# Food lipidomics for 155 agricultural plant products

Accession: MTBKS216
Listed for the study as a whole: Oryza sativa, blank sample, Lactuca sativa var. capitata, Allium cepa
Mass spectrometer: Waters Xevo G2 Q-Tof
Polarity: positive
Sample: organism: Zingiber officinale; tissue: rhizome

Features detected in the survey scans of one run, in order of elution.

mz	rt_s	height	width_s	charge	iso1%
628.358	85	5.0e2	12	-	-
338.230	87	1.9e3	31	-	-
532.402	87	1.5e3	7	-	-
549.339	87	1.1e3	15	-	-
305.164	87	9.7e2	14	-	-
404.279	87	8.8e2	7	-	-
275.166	87	8.2e2	15	-	-
670.396	87	7.5e2	9	-	-
367.280	87	7.1e2	11	-	-
549.315	87	6.9e2	19	-	-
570.356	87	4.0e2	11	-	-
579.286	87	3.5e2	11	-	-
221.193	89	1.3e3	11	-	-
462.325	89	1.1e3	11	-	-
322.211	89	1.0e3	19	-	-
357.170	89	8.3e2	19	-	-
381.286	89	7.1e2	19	-	-
204.181	89	6.5e2	21	-	-
408.314	89	5.6e2	11	-	-
612.394	89	4.3e2	7	-	-
358.241	90	1.6e3	25	-	-
378.266	90	1.4e3	9	-	-
271.243	90	1.3e3	11	-	-
615.392	90	1.2e3	13	-	-
488.303	90	9.0e2	13	-	-
279.232	90	6.9e2	7	-	-
714.411	90	5.8e2	19	-	-
181.160	90	5.0e2	9	-	-
473.322	90	4.8e2	41	-	-
593.355	92	9.4e2	13	-	-
383.257	92	9.3e2	12	-	-
343.190	92	8.7e2	11	-	-
188.961	92	6.3e2	27	-	-
165.165	92	5.0e2	7	-	-
595.361	92	4.0e2	13	-	-
145.122	94	9.1e2	23	-	-
593.336	94	7.8e2	19	-	-
269.230	94	6.1e2	11	-	-
121.105	94	4.3e2	14	-	-
690.418	96	1.5e3	10	1	44
178.098	96	7.8e2	14	-	-
688.408	96	7.4e2	11	-	-
260.172	96	3.4e2	15	-	-
443.282	98	1.6e3	11	-	-
413.283	98	9.2e2	14	-	-
483.324	98	7.9e2	9	-	-
155.141	98	7.8e2	11	-	-
355.155	98	5.0e2	24	-	-
697.402	98	4.3e2	14	-	-
712.396	100	8.5e2	20	-	-
400.293	102	1.8e3	13	-	-
233.193	102	1.5e3	14	-	-
489.325	102	9.2e2	18	-	-
712.407	102	9.1e2	24	-	-
654.400	102	8.2e2	8	-	-
509.334	102	6.1e2	19	-	-
392.272	102	4.6e2	17	-	-
588.392	102	3.9e2	15	-	-
448.292	104	1.0e3	17	-	-
481.330	104	6.9e2	15	-	-
635.358	106	1.8e3	13	-	-
574.406	106	1.3e3	7	-	-
682.395	106	7.7e2	11	-	-
339.225	106	5.0e2	15	-	-
713.430	106	4.1e2	15	-	-
331.179	107	1.2e3	18	-	-
472.341	107	1.0e3	12	1	44
546.361	109	1.6e3	10	-	-
611.371	109	6.7e2	20	-	-
305.249	109	6.7e2	17	-	-
219.175	109	6.6e2	15	-	-
547.376	109	5.4e2	9	-	-
480.356	109	4.4e2	15	-	-
153.130	109	4.3e2	40	-	-
409.276	111	1.8e3	15	-	-
149.133	111	1.7e3	17	-	-
121.102	111	1.7e3	7	-	-
583.322	111	1.6e3	16	-	-
579.370	111	9.9e2	12	-	-
449.257	111	8.5e2	15	-	-
151.077	111	8.4e2	17	-	-
560.392	111	6.2e2	9	-	-
672.415	111	5.6e2	18	-	-
732.433	111	4.9e2	9	-	-
163.150	111	3.9e2	13	-	-
380.280	113	1.5e3	43	-	-
573.317	113	9.1e2	8	-	-
331.275	113	7.1e2	12	-	-
714.402	113	6.4e2	14	1	61
397.278	113	5.7e2	17	-	-
638.406	113	4.4e2	10	-	-
371.220	116	1.5e3	25	-	-
515.334	116	7.3e2	16	-	-
415.257	116	6.0e2	9	-	-
402.293	116	5.0e2	17	-	-
221.188	116	4.4e2	13	-	-
331.149	116	4.0e2	21	-	-
387.278	118	1.0e3	12	-	-
282.219	118	9.2e2	9	-	-
576.367	118	8.0e2	18	-	-
234.194	118	6.2e2	60	-	-
170.129	118	4.9e2	35	-	-
315.234	118	3.6e2	8	-	-
522.349	120	1.6e3	9	-	-
408.308	120	8.6e2	18	-	-
351.244	120	8.2e2	22	-	-
149.935	120	6.9e2	24	-	-
680.387	120	5.8e2	16	-	-
317.208	120	5.7e2	20	-	-
509.327	120	4.9e2	14	-	-
573.430	120	4.4e2	9	-	-
173.155	121	1.5e3	29	-	-
625.342	121	7.0e2	9	-	-
392.278	121	7.0e2	21	-	-
155.145	121	6.3e2	39	-	-
568.367	123	7.7e2	5	-	-
441.298	123	6.6e2	11	-	-
694.392	125	1.3e3	11	-	-
261.184	125	1.2e3	30	-	-
637.398	125	1.2e3	15	-	-
371.292	125	1.1e3	12	-	-
645.443	125	1.0e3	14	-	-
584.389	125	9.2e2	14	-	-
579.403	125	5.6e2	16	-	-
1247.781	127	1.7e3	9	-	-
279.188	127	1.1e3	24	-	-
485.323	127	7.7e2	20	-	-
123.118	127	6.8e2	18	-	-
215.203	127	4.5e2	29	-	-
416.267	129	1.0e3	11	-	-
177.166	129	8.9e2	12	-	-
345.278	129	8.8e2	15	-	-
241.197	129	7.9e2	15	-	-
501.365	129	7.9e2	24	-	-
195.102	129	5.2e2	14	-	-
243.214	129	4.3e2	23	-	-
438.318	131	1.5e3	12	-	-
119.086	131	8.8e2	23	-	-
479.355	131	6.0e2	21	-	-
137.133	131	5.1e2	27	-	-
133.101	131	4.7e2	18	-	-
431.319	133	1.9e3	11	-	-
640.396	133	1.7e3	13	-	-
221.191	133	1.1e3	28	-	-
573.424	133	1.1e3	17	-	-
541.355	133	9.4e2	11	-	-
702.462	133	8.9e2	13	-	-
396.291	133	5.1e2	10	-	-
639.385	135	1.3e3	11	-	-
537.360	135	1.1e3	11	-	-
530.378	135	1.1e3	27	-	-
344.263	135	1.0e3	21	-	-
201.166	135	9.5e2	28	-	-
403.291	135	9.4e2	13	-	-
188.957	135	5.0e2	28	-	-
220.178	135	3.5e2	19	-	-
1247.798	137	1.3e3	15	1	89
205.196	137	8.3e2	9	-	-
680.406	137	8.0e2	7	-	-
275.232	137	7.0e2	19	-	-
314.248	137	5.9e2	21	-	-
495.325	137	4.9e2	15	-	-
697.437	137	3.2e2	17	-	-
261.187	139	1.8e3	27	-	-
609.410	139	1.1e3	17	-	-
650.437	139	6.3e2	7	-	-
715.475	139	5.8e2	9	-	-
412.289	142	1.8e3	13	-	-
651.363	142	1.6e3	27	-	-
234.190	142	6.9e2	27	-	-
543.373	142	6.7e2	19	-	-
659.451	142	6.4e2	19	-	-
472.304	142	6.4e2	23	-	-
714.497	142	5.2e2	27	-	-
760.542	142	4.7e2	19	-	-
190.168	142	4.7e2	21	-	-
387.270	142	4.2e2	27	-	-
356.259	144	1.1e3	13	-	-
560.394	144	9.3e2	17	-	-
188.960	144	5.3e2	35	-	-
384.259	144	4.6e2	17	-	-
453.298	144	3.7e2	21	-	-
235.206	146	2.0e3	15	-	-
395.299	146	5.3e2	17	-	-
415.255	146	4.7e2	28	-	-
275.202	148	9.4e2	17	-	-
700.476	148	7.8e2	13	-	-
179.179	150	1.5e3	6	-	-
413.302	150	1.3e3	18	-	-
218.196	150	1.2e3	14	-	-
659.479	150	1.0e3	26	-	-
565.386	150	7.2e2	14	-	-
549.392	150	7.1e2	13	-	-
637.377	150	6.9e2	11	-	-
231.176	150	6.6e2	13	-	-
187.114	150	6.2e2	13	-	-
321.243	150	4.6e2	21	-	-
601.424	152	1.8e3	14	-	-
287.239	152	9.9e2	16	-	-
483.340	152	9.3e2	12	-	-
